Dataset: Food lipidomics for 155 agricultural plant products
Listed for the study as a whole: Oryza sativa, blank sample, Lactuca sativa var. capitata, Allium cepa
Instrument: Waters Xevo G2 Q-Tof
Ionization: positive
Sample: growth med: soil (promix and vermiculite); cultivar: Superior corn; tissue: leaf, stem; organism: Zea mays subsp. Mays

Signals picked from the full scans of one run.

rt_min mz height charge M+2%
11.33 851.778 4.6e2 - -
11.34 519.292 1.5e3 - -
11.34 279.163 1.0e3 - -
11.34 695.732 8.4e2 - -
11.34 163.130 5.9e2 - -
11.34 836.787 5.9e2 - -
11.34 794.707 8.2e2 - -
11.34 919.820 6.5e2 - -
11.34 518.294 5.6e2 - -
11.35 920.840 6.1e2 - -
11.35 128.106 5.5e2 - -
11.36 862.755 8.6e2 - -
11.36 119.088 8.4e2 - -
11.36 905.855 7.6e2 - -
11.36 767.679 4.9e2 - -
11.36 955.894 1.8e3 1 -
11.36 517.293 1.3e3 - -
11.36 413.267 1.1e3 - -
11.36 695.745 9.5e2 - -
11.37 420.315 1.4e3 - -
11.37 267.146 1.2e3 - -
11.37 808.747 1.1e3 - -
11.37 151.094 7.7e2 - -
11.37 226.183 5.6e2 - -
11.38 836.768 1.4e3 - -
11.38 988.915 7.3e2 - -
11.38 117.092 5.9e2 - -
11.38 688.507 5.6e2 - -
11.39 940.884 1.3e3 - -
11.39 384.344 6.2e2 - -
11.40 1003.743 1.1e3 - -
11.40 796.748 9.1e2 - -
11.40 139.038 6.9e2 - -
11.40 449.328 6.5e2 - -
11.40 695.453 6.0e2 - -
11.41 1004.731 1.2e3 - -
11.41 171.152 9.3e2 - -
11.42 824.768 1.1e3 - -
11.42 179.069 6.2e2 - -
11.44 964.914 7.2e2 - -
11.44 690.504 1.2e3 - -
11.44 976.921 1.0e3 1 -
11.44 428.382 8.5e2 - -
11.44 810.752 8.4e2 - -
11.44 691.519 5.4e2 - -
11.44 957.887 5.2e2 - -
11.44 951.912 8.3e2 - -
11.44 976.890 6.2e2 - -
11.44 769.708 6.0e2 - -
11.44 838.800 4.9e2 - -
11.45 103.113 1.6e3 - -
11.45 199.173 5.1e2 - -
11.45 796.735 1.2e3 - -
11.45 824.745 1.0e3 - -
11.45 950.914 8.1e2 - -
11.45 848.767 6.8e2 - -
11.45 689.490 5.7e2 - -
11.45 229.199 5.4e2 - -
11.45 477.377 4.8e2 - -
11.46 850.786 1.1e3 - -
11.46 822.730 1.1e3 - -
11.46 976.937 1.0e3 - -
11.46 338.342 8.6e2 - -
11.46 309.221 6.9e2 - -
11.46 768.711 5.4e2 - -
11.46 852.756 5.1e2 - -
11.46 195.122 5.8e2 - -
11.46 821.747 4.9e2 - -
11.46 393.292 4.7e2 - -
11.47 695.450 1.0e3 - -
11.47 139.042 5.8e2 - -
11.47 536.434 4.9e2 - -
11.47 824.794 4.7e2 - -
11.47 193.142 1.1e3 - -
11.47 371.316 1.0e3 - -
11.47 823.744 9.5e2 - -
11.47 851.782 7.8e2 - -
11.47 151.099 6.4e2 - -
11.47 917.868 6.2e2 - -
11.47 848.776 5.8e2 - -
11.48 293.191 6.0e2 - -
11.48 1004.702 5.5e2 - -
11.48 766.684 5.1e2 - -
11.48 903.817 4.7e2 - -
11.48 167.085 4.6e2 - -
11.48 114.092 1.2e3 - -
11.48 198.155 5.7e2 - -
11.48 428.386 5.7e2 - -
11.48 877.799 9.5e2 - -
11.48 241.704 6.1e2 - -
11.48 809.728 5.5e2 - -
11.48 820.724 5.0e2 - -
11.49 420.323 1.9e3 - -
11.49 864.799 9.0e2 - -
11.49 449.352 7.4e2 - -
11.49 429.251 6.7e2 - -
11.49 834.743 5.9e2 - -
11.49 852.787 4.9e2 - -
11.49 519.313 4.8e2 - -
11.49 851.769 4.8e2 - -
11.49 849.784 5.6e2 - -
11.50 193.146 9.2e2 - -
11.50 520.303 8.2e2 - -
11.50 948.869 6.1e2 - -
11.50 199.174 5.0e2 - -
11.50 171.152 1.1e3 - -
11.50 825.772 8.7e2 - -
11.50 823.761 8.4e2 - -
11.50 338.332 8.3e2 - -
11.50 782.717 8.1e2 - -
11.50 267.142 7.0e2 - -
11.50 866.812 4.7e2 - -
11.51 517.296 1.3e3 - -
11.51 795.719 9.0e2 - -
11.51 950.905 8.7e2 1 -
11.51 964.915 5.6e2 - -
11.51 520.292 5.3e2 - -
11.51 311.169 5.3e2 - -
11.51 119.090 8.0e2 - -
11.51 838.781 7.6e2 - -
11.51 688.492 7.3e2 - -
11.51 179.070 6.8e2 - -
11.51 797.756 6.3e2 - -
11.51 485.438 4.8e2 - -
11.52 421.322 5.0e2 - -
11.52 914.890 6.3e2 - -
11.52 413.263 6.2e2 - -
11.52 849.754 5.0e2 - -
11.52 340.389 4.9e2 - -
11.52 188.959 2.1e3 - -
11.52 338.339 1.0e3 - -
11.52 794.731 1.0e3 - -
11.52 808.718 7.7e2 - -
11.52 414.266 5.8e2 - -
11.52 139.046 5.6e2 - -
11.53 129.103 2.1e3 - -
11.53 279.158 1.2e3 - -
11.53 690.510 9.9e2 - -
11.53 477.372 6.8e2 - -
11.53 781.714 6.5e2 - -
11.53 167.034 6.1e2 - -
11.53 834.757 5.3e2 1 -
11.53 688.482 1.0e3 - -
11.53 836.760 1.0e3 - -
11.53 810.750 9.4e2 - -
11.53 768.699 6.6e2 - -
11.54 399.351 1.1e3 - -
11.54 838.807 8.5e2 - -
11.54 797.732 7.8e2 - -
11.54 450.349 5.4e2 - -
11.54 279.161 1.6e3 - -
11.54 808.762 6.6e2 - -
11.54 690.490 5.9e2 - -
11.54 792.701 5.4e2 - -
11.55 171.149 1.4e3 - -
11.55 780.704 8.4e2 - -
11.55 195.125 5.5e2 - -
11.55 179.074 5.4e2 - -
11.55 797.712 5.2e2 - -
11.55 235.175 5.2e2 - -
11.55 849.770 6.5e2 - -
11.56 166.958 5.6e2 - -
11.56 235.181 5.2e2 - -
11.56 768.723 5.1e2 - -
11.56 823.756 9.3e2 - -
11.56 878.817 4.8e2 - -
11.56 449.339 1.1e3 - -
11.56 444.401 7.5e2 - -
11.56 309.224 5.5e2 - -
11.56 167.032 5.1e2 - -
11.56 182.192 5.0e2 - -
11.57 519.291 1.8e3 - -
11.57 836.774 9.6e2 - -
11.57 449.335 8.2e2 - -
11.57 111.094 7.0e2 - -
11.57 851.787 6.5e2 - -
11.57 820.730 1.1e3 - -
11.57 267.146 8.3e2 - -
11.57 794.708 8.3e2 - -
11.58 129.107 1.5e3 - -
11.58 768.696 7.5e2 - -
11.58 421.324 6.4e2 - -
11.58 964.929 6.2e2 - -
11.58 864.789 5.3e2 - -
11.58 824.741 9.0e2 - -
11.58 850.790 8.2e2 - -
11.58 207.160 6.3e2 - -
11.58 820.742 4.7e2 - -
11.59 796.724 1.3e3 - -
11.59 808.749 8.5e2 - -
11.59 371.311 7.8e2 - -
11.59 226.182 6.0e2 - -
11.59 852.834 4.8e2 - -
11.59 251.186 2.0e3 - -
11.59 450.347 7.3e2 - -
11.59 690.518 6.4e2 - -
11.59 237.166 4.9e2 - -
11.59 187.127 7.2e2 - -
11.59 837.751 6.2e2 - -
11.59 876.795 5.9e2 - -
